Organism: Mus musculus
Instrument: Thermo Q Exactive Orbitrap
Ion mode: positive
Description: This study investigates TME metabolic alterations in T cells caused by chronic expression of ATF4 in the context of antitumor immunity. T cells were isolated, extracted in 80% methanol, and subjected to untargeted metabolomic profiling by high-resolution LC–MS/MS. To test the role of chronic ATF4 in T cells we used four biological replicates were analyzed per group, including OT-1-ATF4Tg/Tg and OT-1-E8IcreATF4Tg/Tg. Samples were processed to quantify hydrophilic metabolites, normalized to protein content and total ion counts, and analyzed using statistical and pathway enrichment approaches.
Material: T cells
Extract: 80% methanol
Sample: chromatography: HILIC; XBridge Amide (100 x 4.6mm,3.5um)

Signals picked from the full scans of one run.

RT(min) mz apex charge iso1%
10.68 209.9563 3.4e4 - -
10.68 348.0173 3.2e4 - -
10.68 363.9912 3.2e4 - -
10.68 198.1235 3.1e4 - -
10.68 252.1087 2.1e4 - -
10.68 137.0457 2.0e4 - -
10.68 124.0757 1.9e4 - -
10.70 285.2168 5.7e5 1 16
10.70 192.9984 2.6e5 - -
10.70 148.0966 1.8e5 - -
10.70 116.0343 8.8e4 - -
10.70 88.0393 6.9e4 - -
10.70 212.1391 3.5e4 - -
10.70 242.1747 2.9e4 - -
10.70 393.1725 2.7e4 - -
10.70 363.0070 2.2e4 - -
10.70 165.9877 2.1e4 - -
10.70 146.1287 2.1e4 - -
10.73 177.0244 1.9e5 - -
10.73 171.0164 1.4e5 - -
10.73 208.9723 1.0e5 - -
10.73 155.0426 9.5e4 - -
10.73 134.0574 8.9e4 - -
10.73 169.0969 6.8e4 - -
10.73 157.0605 6.2e4 - -
10.73 74.0235 4.8e4 - -
10.73 309.0774 3.5e4 - -
10.73 201.1677 3.2e4 - -
10.73 347.0329 3.1e4 - -
10.73 153.0657 3.1e4 - -
10.76 87.0552 1.9e5 - -
10.76 325.0512 3.4e4 - -
10.76 137.0648 2.2e4 - -
10.76 130.1422 2.0e4 - -
10.79 133.0553 8.4e4 - -
10.79 75.0553 7.5e4 - -
10.79 123.0998 2.9e4 - -
10.79 200.1756 2.8e4 - -
10.82 740.1403 1.1e5 - -
10.82 151.1227 4.3e4 - -
10.82 762.1208 4.0e4 - -
10.82 156.1381 3.2e4 - -
10.82 133.0688 2.3e4 - -
10.82 118.0933 2.2e4 - -
10.84 181.1333 1.5e5 - -
10.84 133.1071 1.1e5 - -
10.84 375.1139 1.0e5 - -
10.84 150.1122 9.1e4 - -
10.84 214.0585 8.4e4 - -
10.84 238.0447 8.3e4 - -
10.84 132.1197 8.2e4 - -
10.84 127.0866 8.1e4 - -
10.84 151.0865 6.8e4 - -
10.84 113.1072 6.5e4 - -
10.84 195.1127 6.5e4 - -
10.84 254.0185 5.3e4 - -
10.84 157.1698 4.4e4 - -
10.84 60.0639 3.7e4 - -
10.84 134.0709 3.4e4 - -
10.84 198.0523 3.1e4 - -
10.84 214.1182 2.9e4 - -
10.84 130.0975 2.8e4 - -
10.84 210.1234 2.8e4 - -
10.84 114.1276 2.6e4 - -
10.84 184.1807 2.5e4 - -
10.84 136.0866 2.3e4 - -
10.84 130.1227 2.1e4 - -
10.87 683.9978 4.1e4 - -
10.87 260.0526 4.0e4 - -
10.87 135.1012 3.1e4 - -
10.87 170.0922 2.8e4 - -
10.87 186.0758 2.5e4 - -
10.87 235.0920 2.4e4 - -
10.87 263.1386 2.3e4 - -
10.87 231.2176 2.2e4 - -
10.87 189.1020 2.1e4 - -
10.90 630.0691 2.3e5 1 23
10.90 646.0429 2.1e5 1 24
10.90 159.0763 1.2e5 - -
10.90 204.0859 8.3e4 - -
10.90 652.0513 6.9e4 - -
10.90 259.1760 6.5e4 - -
10.90 361.1823 5.1e4 - -
10.90 166.0801 4.5e4 - -
10.90 186.9951 3.3e4 - -
10.90 287.2324 3.1e4 - -
10.90 147.0550 2.2e4 - -
10.90 236.1390 2.2e4 - -
10.90 186.0871 2.1e4 - -
10.93 132.0967 3.7e5 - -
10.93 132.0970 3.5e5 - -
10.93 668.0250 1.0e5 1 23
10.93 118.0820 8.6e4 - -
10.93 118.0822 8.3e4 - -
10.93 146.1600 4.5e4 - -
10.93 176.1279 4.4e4 - -
10.93 217.1044 3.3e4 - -
10.93 690.0060 2.9e4 - -
10.93 165.1133 2.8e4 - -
10.96 126.1022 3.4e4 - -
10.96 178.1336 3.0e4 - -
10.96 80.9478 2.9e4 - -
10.96 135.0027 2.4e4 - -
10.96 118.1009 2.2e4 - -
10.98 160.1330 3.6e5 1 10
10.98 257.9325 8.9e4 - -
10.98 146.1588 5.5e4 - -
10.98 184.0452 2.2e4 - -
11.01 239.2478 9.9e4 - -
11.01 245.1128 5.6e4 - -
11.01 274.9588 3.2e4 - -
11.01 62.9819 3.1e4 - -
11.01 83.0627 3.0e4 - -
11.01 65.0193 2.6e4 - -
11.01 243.2427 2.3e4 - -
11.04 188.1755 1.8e5 1 11
11.04 138.1022 5.4e4 - -
11.04 128.9536 3.6e4 - -
11.04 258.1444 3.2e4 - -
11.04 191.0659 2.5e4 - -
11.04 195.1491 2.4e4 - -
11.04 182.1367 2.3e4 - -
11.04 212.1641 1.9e4 - -
11.04 175.1309 1.9e4 - -
11.07 144.9272 1.3e5 - -
11.07 111.0916 3.1e4 - -
11.10 615.1528 8.0e4 - -
11.10 245.2332 2.7e4 - -
11.10 554.0770 2.6e4 - -
11.10 200.8937 2.5e4 - -
11.10 234.8335 2.2e4 - -
11.13 98.9188 2.8e4 - -
11.15 158.9123 1.6e5 - -
11.15 199.9389 4.1e4 - -
11.15 169.0606 2.5e4 - -
11.15 168.0921 2.4e4 - -
11.18 196.8682 1.9e5 - -
11.18 198.8662 2.6e4 - -
11.18 166.0533 2.6e4 - -
11.21 96.9276 2.8e5 - -
11.21 146.1711 7.4e4 - -
11.21 286.7745 5.5e4 - -
11.21 252.8345 5.0e4 - -
11.21 312.8075 4.2e4 - -
11.21 288.7717 3.8e4 - -
11.21 83.0629 3.2e4 - -
11.21 242.1746 3.0e4 - -
11.21 120.0928 2.4e4 - -
11.21 135.0803 2.2e4 - -
11.24 203.2228 3.8e5 1 11
11.24 129.1386 2.6e5 - -
11.24 176.8839 1.2e5 - -
11.24 147.1620 9.9e4 - -
11.24 213.2071 8.0e4 - -
11.24 215.2228 5.4e4 - -
11.24 310.8089 4.8e4 - -
11.24 277.1043 2.9e4 - -
11.24 350.7631 2.7e4 - -
11.27 88.1120 3.1e5 - -
11.27 395.4100 2.0e5 - -
11.27 268.8084 1.6e5 - -
11.27 265.1114 1.0e5 - -
11.27 152.1432 4.7e4 - -
11.27 109.9167 3.9e4 - -
11.27 257.2332 2.8e4 - -
11.30 96.9277 4.5e5 - -
11.30 214.8403 2.2e5 - -
11.30 136.9444 1.9e5 - -
11.30 414.2146 1.7e5 1 20
11.30 205.9613 9.9e4 - -
11.30 122.9243 9.7e4 - -
11.30 274.8518 9.6e4 - -
11.30 310.8187 9.3e4 - -
11.30 338.8312 9.1e4 - -
11.30 238.8754 6.8e4 - -
11.30 165.9665 6.3e4 - -
11.30 250.8077 5.9e4 - -
11.30 312.7978 5.7e4 - -
11.30 233.0782 4.9e4 - -
11.30 350.7535 4.8e4 - -
11.30 270.8065 4.5e4 - -
11.30 116.8908 4.5e4 - -
11.30 234.9275 3.9e4 - -
11.30 294.8447 3.4e4 - -
11.30 348.7648 3.3e4 - -
11.30 266.8387 3.2e4 - -
11.30 163.0267 3.1e4 - -
11.30 176.8672 2.8e4 - -
11.32 136.9456 1.9e5 - -
11.32 334.8729 1.7e5 - -
11.32 133.1074 8.7e4 - -
11.32 79.9921 8.6e4 - -
11.32 180.8714 6.5e4 - -
11.32 336.8895 3.8e4 - -
11.32 204.9064 2.8e4 - -
11.32 434.8289 2.8e4 - -
11.32 77.0709 2.7e4 - -
11.35 208.0134 4.4e5 - -
11.35 196.9611 3.3e5 - -
11.35 290.8831 2.6e5 - -
